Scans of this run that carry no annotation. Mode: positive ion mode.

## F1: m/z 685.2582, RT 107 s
<masses>116.970 195.037 435.161 685.260</masses>
<heights>126 999 40 515</heights>

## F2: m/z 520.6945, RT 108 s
<masses>86.104 104.108 125.002 166.073 166.084 184.073 457.194 461.251 502.330 503.393</masses>
<heights>49 311 95 54 27 999 75 114 466 95</heights>

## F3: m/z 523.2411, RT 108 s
<masses>104.110 105.111 125.001 184.074 185.078 258.109 340.288 504.345 505.350 521.688</masses>
<heights>207 38 80 999 183 47 54 185 433 66</heights>

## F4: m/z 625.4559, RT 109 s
<masses>104.109 125.000 184.074 185.078 195.040 447.228 521.248 528.321 584.168 625.453</masses>
<heights>151 10 88 22 8 9 7 30 10 999</heights>

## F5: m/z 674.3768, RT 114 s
<masses>59.064 184.074 195.036 480.298 480.345 482.750 614.160 614.192 616.166 674.369</masses>
<heights>36 181 72 41 999 41 35 53 111 268</heights>

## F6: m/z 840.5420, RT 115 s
<masses>104.111 184.075 457.196 504.273 532.337 560.301 646.408 737.223 782.485 840.541</masses>
<heights>22 15 16 16 23 29 127 45 23 999</heights>

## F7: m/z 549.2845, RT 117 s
<masses>59.064 104.109 184.073 185.078 229.004 435.168 490.239 493.278 531.365 549.290</masses>
<heights>190 30 46 16 9 45 64 21 28 999</heights>

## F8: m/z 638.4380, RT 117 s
<masses>104.106 184.073 195.035 498.288 533.359 541.352 582.192 582.227 636.395 638.436</masses>
<heights>17 407 14 15 12 20 21 21 17 999</heights>

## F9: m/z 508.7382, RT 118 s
<masses>104.107 184.077 321.276 367.291</masses>
<heights>999 668 596 159</heights>

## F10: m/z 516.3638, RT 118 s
<masses>104.108 125.000 166.066 184.074 327.287 413.261 439.290 457.289 492.331 516.365</masses>
<heights>120 37 29 230 87 129 24 489 25 999</heights>

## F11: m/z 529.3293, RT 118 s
<masses>104.108 162.944 327.291 433.193 473.113 489.222 490.789 492.343 499.793 529.327</masses>
<heights>89 46 68 50 43 48 53 194 159 999</heights>

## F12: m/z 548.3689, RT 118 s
<masses>86.099 104.109 162.949 184.073 407.316 489.237 492.269 530.360 546.577 548.368</masses>
<heights>19 106 14 272 26 211 20 105 15 999</heights>

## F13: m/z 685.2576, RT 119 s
<masses>116.967 152.987 195.037 435.166 685.262</masses>
<heights>98 31 999 206 645</heights>

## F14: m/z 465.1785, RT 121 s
<masses>83.049 113.001 117.011 147.020 165.034 195.040 213.052 259.013 409.110 465.179</masses>
<heights>29 68 51 55 30 140 332 575 48 999</heights>

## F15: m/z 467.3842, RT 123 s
<masses>59.065 195.042 213.058 259.013 390.345 404.367 414.345 432.357 450.362 467.380</masses>
<heights>302 48 51 84 103 232 265 883 294 999</heights>

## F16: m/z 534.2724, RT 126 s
<masses>244.995 321.031 335.179 377.091 433.150 433.205 478.216 489.212 532.590 534.275</masses>
<heights>83 109 25 224 999 28 33 73 28 582</heights>

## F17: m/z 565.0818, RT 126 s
<masses>116.968 195.036 237.082 268.949 310.996 329.007 353.042 369.889 371.054 565.084</masses>
<heights>53 276 21 35 44 171 46 31 999 84</heights>

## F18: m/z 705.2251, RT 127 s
<masses>195.048 217.019 455.141 511.199 511.361 587.118 645.094 705.228</masses>
<heights>37 477 274 991 26 28 51 999</heights>

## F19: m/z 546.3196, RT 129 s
<masses>86.097 146.982 285.282 341.305 363.284 485.738 487.278</masses>
<heights>33 251 26 370 27 26 999</heights>

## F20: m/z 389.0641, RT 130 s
<masses>116.968 134.980 152.987 195.035 371.054 389.064</masses>
<heights>349 37 24 999 118 51</heights>

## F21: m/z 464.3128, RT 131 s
<masses>171.134 292.298 310.311 446.308 464.317</masses>
<heights>103 130 31 111 999</heights>

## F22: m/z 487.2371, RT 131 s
<masses>146.871 217.098 232.982 235.111 250.994 281.066 324.904 427.012 445.037 487.234</masses>
<heights>107 98 220 88 76 87 280 999 114 353</heights>

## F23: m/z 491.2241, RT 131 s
<masses>146.874 235.079 236.972 435.167 491.227</masses>
<heights>68 576 347 118 999</heights>

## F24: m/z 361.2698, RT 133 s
<masses>240.985 279.216 301.208 320.245</masses>
<heights>108 999 422 311</heights>

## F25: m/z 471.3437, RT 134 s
<masses>217.023 411.035 453.185 471.348</masses>
<heights>133 78 709 999</heights>

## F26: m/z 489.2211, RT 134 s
<masses>116.967 146.872 148.892 232.985 250.991 294.998 377.097 429.021 489.224</masses>
<heights>24 46 180 239 71 149 73 23 999</heights>

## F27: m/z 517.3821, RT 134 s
<masses>237.148 399.268 405.139 415.210 457.178 457.250 458.269 461.183 461.208 517.387</masses>
<heights>89 92 186 71 99 49 74 186 74 999</heights>

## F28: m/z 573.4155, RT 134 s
<masses>195.036 453.188 471.190 471.237 487.266 491.224 513.207 513.239 532.280 573.416</masses>
<heights>83 328 39 39 40 30 51 66 42 999</heights>

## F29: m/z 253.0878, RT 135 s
<masses>59.064 114.952 116.968 134.980 152.989 195.036 253.089</masses>
<heights>386 24 695 58 24 999 81</heights>

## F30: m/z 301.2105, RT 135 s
<masses>180.973 200.057 301.212</masses>
<heights>68 36 999</heights>

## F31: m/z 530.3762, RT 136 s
<masses>148.887 232.983 471.300 471.321 489.223 489.312 507.233 530.377</masses>
<heights>37 225 68 48 999 33 86 250</heights>

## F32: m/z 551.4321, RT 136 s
<masses>184.073 185.072 232.985 295.196 295.230 313.210 491.238 510.216 510.297 551.432</masses>
<heights>371 48 107 999 120 247 310 118 158 847</heights>

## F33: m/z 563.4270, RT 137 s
<masses>59.065 104.106 162.945 162.958 339.252 339.275 503.252 504.256 522.245 563.429</masses>
<heights>60 139 65 13 186 58 35 375 48 999</heights>

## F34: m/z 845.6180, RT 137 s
<masses>184.077 589.279 650.439 651.440 783.416 783.433 785.379 785.411 785.453 845.620</masses>
<heights>81 37 64 401 119 32 43 81 54 999</heights>

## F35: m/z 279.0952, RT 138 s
<masses>98.977 121.027 129.070 149.024 158.996 159.034 173.058 201.046 205.081 279.093</masses>
<heights>178 24 25 585 72 78 29 317 42 999</heights>

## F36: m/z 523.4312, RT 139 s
<masses>104.107 184.073 185.078 195.037 258.103 505.346 505.411 506.350 506.378 523.429</masses>
<heights>72 999 141 47 48 173 90 319 214 76</heights>

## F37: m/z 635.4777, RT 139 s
<masses>104.108 184.077 185.080 259.168 341.300 510.755 510.784 524.370 575.269 635.473</masses>
<heights>87 90 70 204 129 70 94 130 75 999</heights>

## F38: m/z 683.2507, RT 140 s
<masses>104.109 262.082 324.914 427.012 554.330 554.351 554.840 562.311 563.341 580.168</masses>
<heights>163 94 82 355 79 129 999 130 87 88</heights>

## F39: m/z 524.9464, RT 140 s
<masses>86.098 104.108 125.000 166.060 184.073 341.305 447.280 506.360 507.359 522.703</masses>
<heights>51 138 95 41 999 60 47 501 38 44</heights>

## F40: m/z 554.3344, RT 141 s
<masses>104.107 162.950 206.057 223.064 262.082 447.217 502.777 506.328 554.332</masses>
<heights>69 37 14 29 79 55 87 44 999</heights>

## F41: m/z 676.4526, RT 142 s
<masses>184.073 557.169 616.177 617.179 676.451</masses>
<heights>315 20 665 15 999</heights>

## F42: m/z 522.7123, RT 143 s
<masses>86.097 104.112 184.072 460.465 486.405 504.337 504.353 504.428</masses>
<heights>61 201 999 564 145 885 221 295</heights>

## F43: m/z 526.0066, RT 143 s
<masses>86.098 104.109 125.001 184.074 185.078 341.307 342.310 507.364 523.711 524.370</masses>
<heights>59 208 123 999 253 70 85 496 88 77</heights>

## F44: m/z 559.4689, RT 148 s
<masses>109.099 148.890 201.163 221.153 365.133 463.375 499.260 499.303 542.210 559.472</masses>
<heights>23 27 52 22 28 31 363 97 110 999</heights>

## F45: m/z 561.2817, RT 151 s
<masses>59.061 184.073 459.217 479.202 479.221 501.246 501.262 520.272 561.278</masses>
<heights>35 166 360 201 100 68 34 279 999</heights>

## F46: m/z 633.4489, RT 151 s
<masses>195.035 299.142 322.207 353.202 355.213 498.145 571.182 615.424 616.180 633.442</masses>
<heights>19 19 12 32 34 32 33 13 42 999</heights>

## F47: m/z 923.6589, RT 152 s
<masses>184.077 659.297 668.263 863.394 882.278 905.526 923.669</masses>
<heights>9 65 65 154 56 38 999</heights>

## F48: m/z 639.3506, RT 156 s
<masses>337.024 338.027 339.028 394.089 395.092 471.123 526.181 527.185 582.245 583.246</masses>
<heights>57 49 39 53 46 44 127 270 249 999</heights>

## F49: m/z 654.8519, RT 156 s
<masses>337.023 393.086 469.118 525.177 581.241 582.245 637.303 638.307</masses>
<heights>56 50 31 158 484 83 999 227</heights>

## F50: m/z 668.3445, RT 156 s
<masses>184.074 337.021 525.192 581.247 595.232 637.296 637.318 660.294 661.295 668.349</masses>
<heights>43 72 122 426 86 253 263 61 20 999</heights>

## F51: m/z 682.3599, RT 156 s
<masses>337.026 393.090 469.129 525.179 581.243 635.308 637.301 680.206 682.360</masses>
<heights>7 11 5 26 108 8 222 10 999</heights>

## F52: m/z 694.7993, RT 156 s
<masses>253.251 525.184 579.530 581.240 637.266 637.303 656.285 686.295 694.802</masses>
<heights>24 118 999 391 25 466 246 227 345</heights>

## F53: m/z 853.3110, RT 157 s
<masses>217.018 659.287 793.257 853.307</masses>
<heights>377 652 21 999</heights>

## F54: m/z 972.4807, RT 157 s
<masses>581.242 637.303 654.329 972.479</masses>
<heights>143 999 254 169</heights>

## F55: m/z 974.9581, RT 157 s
<masses>525.179 581.241 637.303 638.304 639.308 640.308 654.326 659.284 966.449 974.945</masses>
<heights>24 187 999 51 32 30 121 726 47 787</heights>

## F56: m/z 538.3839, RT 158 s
<masses>104.110 125.003 184.073 520.373 538.383</masses>
<heights>22 61 311 106 999</heights>

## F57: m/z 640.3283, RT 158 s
<masses>339.028 394.083 395.090 471.124 472.126 526.183 527.188 528.188 583.246 584.251</masses>
<heights>60 36 79 48 30 25 166 207 352 999</heights>

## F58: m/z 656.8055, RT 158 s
<masses>337.027 525.173 527.190 581.242 582.252 583.248 637.302 639.308 654.336 656.806</masses>
<heights>62 62 80 325 49 320 694 999 73 172</heights>

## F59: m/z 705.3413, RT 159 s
<masses>69.047 69.057 184.071 184.093 581.221 582.254 584.262 645.311 660.280 705.341</masses>
<heights>169 38 18 25 87 22 87 322 70 999</heights>

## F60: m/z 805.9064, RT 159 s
<masses>581.225 581.253 637.311 656.275 659.292 659.311 682.362 797.404 797.450 805.917</masses>
<heights>184 91 797 173 125 39 59 594 64 999</heights>

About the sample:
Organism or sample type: Homo sapiens
Study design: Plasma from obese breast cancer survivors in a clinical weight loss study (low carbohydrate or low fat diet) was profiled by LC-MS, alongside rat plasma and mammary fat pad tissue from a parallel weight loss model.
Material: plasma
Method: QTOF positive mode
Project: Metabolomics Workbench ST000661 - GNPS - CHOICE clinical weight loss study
